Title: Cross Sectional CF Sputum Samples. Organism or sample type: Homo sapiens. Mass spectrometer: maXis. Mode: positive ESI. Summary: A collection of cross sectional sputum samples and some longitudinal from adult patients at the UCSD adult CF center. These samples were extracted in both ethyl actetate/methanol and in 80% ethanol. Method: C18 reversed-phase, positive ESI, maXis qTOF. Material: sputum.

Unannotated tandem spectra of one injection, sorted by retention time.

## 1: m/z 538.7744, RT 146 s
m/z 511.7889[0.277]; 510.2584[0.443]; 462.2444[0.199]; 452.7413[0.195]; 451.1945[0.267]; 362.2032[0.248]; 355.6725[0.205]; 347.1609[0.228]; 340.1480[0.208]; 319.2186[0.208]; 292.1254[0.270]; 253.1400[0.264]; 252.1274[0.352]; 245.1210[0.476]; 244.1198[0.974]; 228.1108[0.248]; 155.0691[1.000]; 142.0666[0.212]; 129.0879[0.225]; 128.0724[0.244]; 127.0714[0.769]; 75.0284[0.212].

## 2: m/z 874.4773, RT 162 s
m/z 874.4748[1.000]; 819.4564[0.091]; 720.4039[0.181]; 672.5994[0.082]; 658.3312[0.090]; 631.3521[0.155]; 630.3092[0.087]; 623.3546[0.104]; 513.2042[0.081]; 478.2792[0.110]; 477.2802[0.116]; 380.2224[0.095]; 349.1840[0.126]; 252.1237[0.097]; 251.1397[0.083]; 195.0967[0.082]; 167.1085[0.086]; 155.0662[0.134]; 131.0401[0.081]; 126.0408[0.091]; 120.0643[0.081]; 61.0569[0.099].

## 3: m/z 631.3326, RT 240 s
m/z 595.3269[0.310]; 571.2915[0.158]; 570.2876[0.385]; 500.2724[0.185]; 498.2672[0.237]; 473.2369[0.385]; 443.7433[0.234]; 429.7569[0.178]; 402.2155[0.172]; 401.2145[1.000]; 395.7202[0.148]; 395.2117[0.420]; 377.1811[0.324]; 376.1818[0.531]; 347.1859[0.475]; 346.6872[0.742]; 303.1479[0.204]; 302.1419[0.802]; 299.1554[0.198]; 298.1550[0.404]; 279.1274[0.262]; 155.0694[0.188].

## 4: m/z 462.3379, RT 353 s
m/z 374.1309[0.107]; 360.2728[0.096]; 316.2494[0.096]; 284.2758[0.123]; 283.2787[0.237]; 282.2719[1.000]; 277.2672[0.093]; 275.9579[0.096]; 275.9216[0.096]; 265.2722[0.143]; 264.2573[0.184]; 255.0744[0.094]; 252.2591[0.335]; 236.1964[0.107]; 231.7567[0.094]; 229.9956[0.116]; 183.1803[0.103]; 168.0274[0.098]; 163.0473[0.094]; 127.0272[0.123]; 124.9829[0.094]; 98.0837[0.137].

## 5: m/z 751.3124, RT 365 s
m/z 504.1772[0.127]; 500.2746[0.135]; 439.2677[0.129]; 438.1898[0.568]; 437.1892[1.000]; 436.8400[0.123]; 419.2663[0.123]; 395.1909[0.127]; 379.1928[0.210]; 302.1227[0.125]; 301.1924[0.123]; 226.1168[0.125]; 199.1694[0.121]; 197.1349[0.137]; 187.1309[0.153]; 186.1033[0.131]; 176.0549[0.131]; 137.0625[0.127]; 134.9913[0.151]; 129.0913[0.149]; 120.0863[0.129]; 120.0601[0.135].

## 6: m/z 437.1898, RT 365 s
m/z 437.1887[1.000]; 435.3494[0.044]; 414.2014[0.039]; 369.3970[0.048]; 337.0899[0.039]; 337.0242[0.038]; 330.0824[0.042]; 319.1868[0.042]; 315.2143[0.039]; 303.1238[0.051]; 297.0560[0.060]; 295.1540[0.061]; 234.9118[0.036]; 227.1073[0.042]; 199.1160[0.042]; 183.0941[0.041]; 175.0838[0.039]; 168.9176[0.044]; 161.0908[0.040]; 156.0687[0.053]; 134.9841[0.044]; 133.0117[0.038].

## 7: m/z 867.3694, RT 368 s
m/z 759.0788[0.048]; 622.1507[0.045]; 600.0815[0.043]; 582.1461[0.058]; 518.2852[0.058]; 456.1711[0.067]; 455.1715[0.122]; 454.1670[0.423]; 453.2466[0.077]; 453.1627[1.000]; 452.7665[0.043]; 443.7093[0.046]; 441.2170[0.043]; 438.1925[0.045]; 437.1882[0.046]; 366.1409[0.043]; 306.2814[0.044]; 264.3099[0.043]; 237.1166[0.050]; 227.1580[0.060]; 136.0586[0.071]; 129.0889[0.053].

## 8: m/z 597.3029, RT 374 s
m/z 515.0507[0.099]; 482.8831[0.085]; 478.1332[0.105]; 465.1687[0.101]; 447.1840[0.103]; 338.2710[0.294]; 337.2690[1.000]; 309.1135[0.106]; 246.2275[0.106]; 245.2209[0.094]; 227.0355[0.096]; 213.0385[0.106]; 210.0400[0.106]; 189.0931[0.106]; 176.0612[0.101]; 161.1161[0.099]; 151.1336[0.092]; 123.0655[0.092]; 111.0679[0.103]; 108.0710[0.083]; 104.0862[0.082]; 95.0631[0.099].

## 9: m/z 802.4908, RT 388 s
m/z 626.2799[0.110]; 600.2675[0.108]; 591.5424[0.110]; 567.3218[0.203]; 566.3649[0.133]; 566.3171[0.124]; 545.3370[0.151]; 544.3291[0.170]; 543.3246[0.379]; 542.3178[1.000]; 534.3848[0.112]; 521.3350[0.170]; 520.9959[0.126]; 520.3250[0.193]; 516.3032[0.120]; 504.2218[0.124]; 483.2694[0.232]; 277.1515[0.116]; 230.1132[0.122]; 184.0627[0.344]; 158.0821[0.122]; 137.1223[0.131].

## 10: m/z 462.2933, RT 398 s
m/z 462.2946[0.343]; 388.2545[0.237]; 308.2857[0.324]; 294.2658[0.145]; 291.2791[0.283]; 290.2764[1.000]; 274.1050[0.133]; 260.2471[0.143]; 224.1688[0.136]; 206.1911[0.140]; 182.1774[0.140]; 178.1446[0.297]; 142.1140[0.136]; 139.0590[0.131]; 123.9050[0.138]; 121.0854[0.136]; 116.9736[0.143]; 109.0799[0.147]; 98.9639[0.285]; 96.0617[0.149]; 95.0668[0.140]; 94.0461[0.143].

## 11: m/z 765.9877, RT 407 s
m/z 762.6020[0.048]; 687.4000[0.058]; 577.5226[0.048]; 523.3610[0.053]; 522.3546[0.048]; 519.3239[0.177]; 518.6754[0.060]; 518.3181[1.000]; 516.8298[0.054]; 515.3214[0.049]; 499.7545[0.050]; 497.3383[0.124]; 496.3356[0.153]; 461.2411[0.059]; 459.2444[0.128]; 389.2971[0.063]; 339.2924[0.048]; 279.0179[0.048]; 275.0803[0.060]; 184.0617[0.161]; 124.9829[0.054]; 104.0875[0.106].

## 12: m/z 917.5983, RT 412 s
m/z 546.3352[0.039]; 545.3406[0.053]; 544.3348[0.132]; 482.3172[0.068]; 482.2635[0.053]; 481.3082[0.301]; 480.3041[1.000]; 463.3037[0.061]; 462.2955[0.216]; 440.3081[0.147]; 439.2979[0.180]; 438.2931[0.466]; 420.2777[0.042]; 397.2672[0.066]; 341.2881[0.061]; 340.2862[0.128]; 339.2837[0.520]; 308.2875[0.078]; 284.2849[0.099]; 266.2692[0.040]; 184.0621[0.079]; 154.9958[0.075].

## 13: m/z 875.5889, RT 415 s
m/z 545.3371[0.029]; 544.3300[0.043]; 522.3578[0.024]; 504.3378[0.020]; 441.2856[0.023]; 440.3017[0.071]; 439.2978[0.232]; 438.2942[1.000]; 421.2831[0.051]; 420.2816[0.086]; 395.2501[0.046]; 284.2871[0.120]; 267.2878[0.033]; 266.2768[0.122]; 104.0862[0.025].

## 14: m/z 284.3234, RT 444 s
m/z 284.3225[1.000]; 190.9510[0.119]; 184.0746[0.077]; 182.0625[0.089]; 154.9357[0.064]; 153.9227[0.100]; 153.0065[0.066]; 118.9017[0.076]; 73.9865[0.058].

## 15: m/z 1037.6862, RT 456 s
m/z 827.3179[0.104]; 783.6036[0.124]; 574.4695[0.104]; 574.3679[0.177]; 573.3655[0.354]; 572.3663[1.000]; 571.2709[0.183]; 570.2758[0.159]; 550.3951[0.127]; 547.3640[0.104]; 524.3521[0.167]; 513.2827[0.104]; 504.3915[0.108]; 491.0028[0.114]; 485.0785[0.106]; 484.2513[0.116]; 471.2769[0.122]; 465.2330[0.145]; 345.3598[0.137]; 284.2557[0.137]; 206.2568[0.124]; 104.0905[0.130].

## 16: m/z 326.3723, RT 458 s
m/z 326.3711[1.000]; 324.7982[0.145]; 285.1614[0.135]; 285.0473[0.071]; 275.1395[0.066]; 252.8947[0.128]; 215.9266[0.184]; 207.1085[0.151]; 187.2156[0.196]; 186.2077[0.804]; 184.1902[0.151]; 181.0581[0.156]; 171.9883[0.158]; 149.1214[0.128]; 140.0549[0.079]; 121.0862[0.097]; 107.0338[0.161].

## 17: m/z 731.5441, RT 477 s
m/z 699.3713[0.035]; 591.5660[0.054]; 589.5586[0.057]; 507.9246[0.035]; 401.2589[0.073]; 378.2627[0.055]; 377.2605[0.253]; 340.2986[0.037]; 339.2863[0.064]; 337.2653[0.082]; 319.2509[0.044]; 305.9027[0.042]; 295.8615[0.036]; 185.0903[0.042]; 185.0633[0.070]; 184.0618[1.000]; 183.8105[0.046]; 175.0181[0.066]; 124.9851[0.060]; 105.9505[0.038]; 86.0739[0.043]; 73.0591[0.036].

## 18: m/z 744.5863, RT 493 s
m/z 684.5372[0.079]; 606.5548[0.084]; 605.5513[0.130]; 561.5079[0.087]; 548.4329[0.079]; 445.2528[0.087]; 370.2042[0.083]; 333.9771[0.075]; 325.0279[0.085]; 267.2589[0.088]; 264.9962[0.075]; 212.9545[0.106]; 185.0635[0.097]; 184.0624[1.000]; 172.0511[0.076]; 156.9295[0.075]; 146.9976[0.081]; 128.0557[0.079]; 124.9897[0.092]; 109.0842[0.104]; 106.9312[0.078]; 104.0904[0.080].

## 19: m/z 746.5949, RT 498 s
m/z 746.5911[0.087]; 744.5963[0.068]; 606.5911[0.070]; 606.5519[0.086]; 605.5507[0.181]; 603.5622[0.068]; 509.2532[0.078]; 494.8336[0.082]; 381.1773[0.083]; 372.2567[0.068]; 339.2928[0.081]; 337.1082[0.085]; 310.3029[0.068]; 214.1395[0.068]; 196.0756[0.091]; 186.0663[0.076]; 185.0647[0.101]; 184.0630[1.000]; 137.0477[0.092]; 135.0095[0.095]; 104.0871[0.089]; 86.0757[0.078].

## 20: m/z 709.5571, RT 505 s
m/z 381.2828[0.069]; 380.2794[0.219]; 379.2759[0.907]; 378.7396[0.023]; 378.3074[0.023]; 377.2554[0.024]; 377.0353[0.029]; 363.2746[0.026]; 355.2677[0.050]; 354.3128[0.034]; 354.2646[0.201]; 354.2192[0.026]; 353.3480[0.026]; 353.2610[1.000]; 352.3211[0.027]; 350.2128[0.029]; 349.9817[0.023]; 349.2074[0.024]; 284.0610[0.026]; 177.0542[0.025]; 98.9658[0.024]; 98.1250[0.024].

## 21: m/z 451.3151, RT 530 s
m/z 449.2337[0.150]; 365.2558[0.075]; 331.2503[0.086]; 290.9683[0.069]; 247.2393[0.073]; 201.1609[0.069]; 190.1225[0.066]; 183.0593[0.073]; 183.0278[0.073]; 154.9954[0.476]; 149.1264[0.061]; 137.1246[0.103]; 128.8789[0.071]; 126.9998[0.204]; 123.1006[0.077]; 116.9802[0.091]; 109.0821[0.091]; 107.0689[0.095]; 98.9666[1.000]; 96.0368[0.115]; 90.9085[0.075]; 80.9561[0.082].

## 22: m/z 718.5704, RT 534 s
m/z 718.5651[0.097]; 659.4159[0.077]; 553.2239[0.081]; 539.1425[0.087]; 509.9518[0.080]; 495.2762[0.078]; 489.3111[0.084]; 486.2746[0.080]; 463.3055[0.109]; 444.2253[0.083]; 365.3013[0.100]; 341.2896[0.080]; 340.2804[0.081]; 302.2491[0.087]; 295.1201[0.081]; 291.2125[0.089]; 255.0555[0.103]; 186.0599[0.081]; 185.0714[0.083]; 184.0610[1.000]; 183.1050[0.081]; 166.0490[0.089].

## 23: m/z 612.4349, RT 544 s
m/z 612.4338[0.145]; 555.3611[0.051]; 554.4341[0.040]; 554.3658[0.189]; 553.3600[0.482]; 551.3473[0.055]; 518.4450[0.036]; 495.2755[0.043]; 368.2463[0.045]; 341.2973[0.060]; 331.1348[0.044]; 328.2252[0.445]; 327.2198[1.000]; 286.1395[0.038]; 272.0817[0.040]; 268.2618[0.044]; 265.2422[0.042]; 189.8349[0.044]; 164.9825[0.044]; 141.9413[0.051]; 124.0690[0.042]; 104.0914[0.151].

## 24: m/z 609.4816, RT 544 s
m/z 554.3653[0.060]; 553.3595[0.184]; 551.3375[0.026]; 376.9320[0.024]; 329.2282[0.037]; 328.2251[0.244]; 327.2963[0.035]; 327.2206[1.000]; 327.1495[0.022]; 312.2921[0.023]; 311.2952[0.021]; 305.1526[0.023]; 267.0747[0.023]; 265.1354[0.023]; 254.9859[0.022]; 250.2401[0.025]; 232.0688[0.022]; 186.0682[0.022]; 184.0577[0.022]; 176.9779[0.023]; 145.0349[0.023]; 104.0901[0.061].

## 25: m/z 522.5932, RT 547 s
m/z 522.5886[1.000]; 520.3790[0.102]; 403.2422[0.100]; 366.4018[0.102]; 362.2377[0.119]; 339.2800[0.123]; 327.2198[0.131]; 283.1709[0.102]; 270.3140[0.131]; 258.0966[0.104]; 251.0991[0.140]; 239.0710[0.134]; 236.9548[0.161]; 227.9110[0.119]; 225.1105[0.117]; 223.1343[0.113]; 217.1495[0.100]; 211.0872[0.111]; 191.0996[0.109]; 167.0265[0.106]; 162.8964[0.117]; 104.0964[0.155].

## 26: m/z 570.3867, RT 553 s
m/z 570.3788[0.225]; 528.3424[0.262]; 527.3450[1.000]; 526.4366[0.130]; 512.2703[0.260]; 511.2689[0.340]; 509.3418[0.232]; 482.2234[0.147]; 337.1009[0.173]; 242.8419[0.144]; 233.9256[0.130]; 233.0810[0.142]; 226.9957[0.140]; 211.0322[0.163]; 205.0760[0.161]; 197.1125[0.147]; 194.9836[0.144]; 177.0864[0.158]; 176.9809[0.222]; 145.9857[0.147]; 101.0537[0.140]; 85.0788[0.156].

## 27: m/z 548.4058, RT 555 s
m/z 548.4076[0.183]; 531.3912[0.042]; 530.3942[0.055]; 475.3691[0.064]; 474.3652[0.107]; 395.4027[0.082]; 394.4015[0.310]; 378.3917[0.043]; 377.3901[0.367]; 376.3888[1.000]; 369.0955[0.030]; 343.0768[0.029]; 250.2449[0.039]; 237.1170[0.031]; 204.1807[0.032]; 203.2443[0.029]; 185.0671[0.042]; 154.9955[0.086]; 142.0119[0.096]; 123.1052[0.034]; 107.0647[0.036]; 83.0679[0.053].

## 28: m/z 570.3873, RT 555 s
m/z 529.3558[0.161]; 528.3488[0.290]; 527.3438[1.000]; 512.2780[0.198]; 511.2635[0.445]; 495.2673[0.141]; 465.2343[0.184]; 447.3737[0.143]; 443.2495[0.159]; 292.1427[0.233]; 251.0859[0.272]; 194.9832[0.143]; 187.0675[0.136]; 177.0995[0.166]; 177.0809[0.138]; 176.9793[0.647]; 145.9796[0.150]; 133.0718[0.138]; 120.9681[0.147]; 120.9494[0.152]; 98.9640[0.141]; 83.0625[0.131].

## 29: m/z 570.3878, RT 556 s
m/z 529.3563[0.120]; 528.3510[0.576]; 527.3428[1.000]; 511.2704[0.191]; 509.3323[0.198]; 487.3100[0.101]; 465.2363[0.172]; 458.2449[0.099]; 434.7860[0.115]; 302.7990[0.109]; 269.0927[0.194]; 251.0802[0.201]; 235.1254[0.102]; 229.9868[0.111]; 194.9922[0.101]; 191.1354[0.099]; 177.1022[0.108]; 176.9796[0.533]; 138.9631[0.106]; 133.0738[0.104]; 131.0655[0.108]; 105.0520[0.102].

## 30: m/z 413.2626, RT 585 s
m/z 413.2607[1.000]; 411.3339[0.079]; 410.4715[0.083]; 340.2032[0.089]; 303.1400[0.108]; 302.1413[0.224]; 301.2025[0.099]; 301.1335[0.682]; 299.3389[0.071]; 292.1527[0.102]; 290.0870[0.100]; 272.1075[0.088]; 264.7984[0.099]; 230.2368[0.071]; 216.1077[0.107]; 214.0842[0.071]; 210.0399[0.077]; 206.1939[0.079]; 189.0033[0.432]; 184.8755[0.096]; 170.9950[0.086]; 162.9812[0.080].
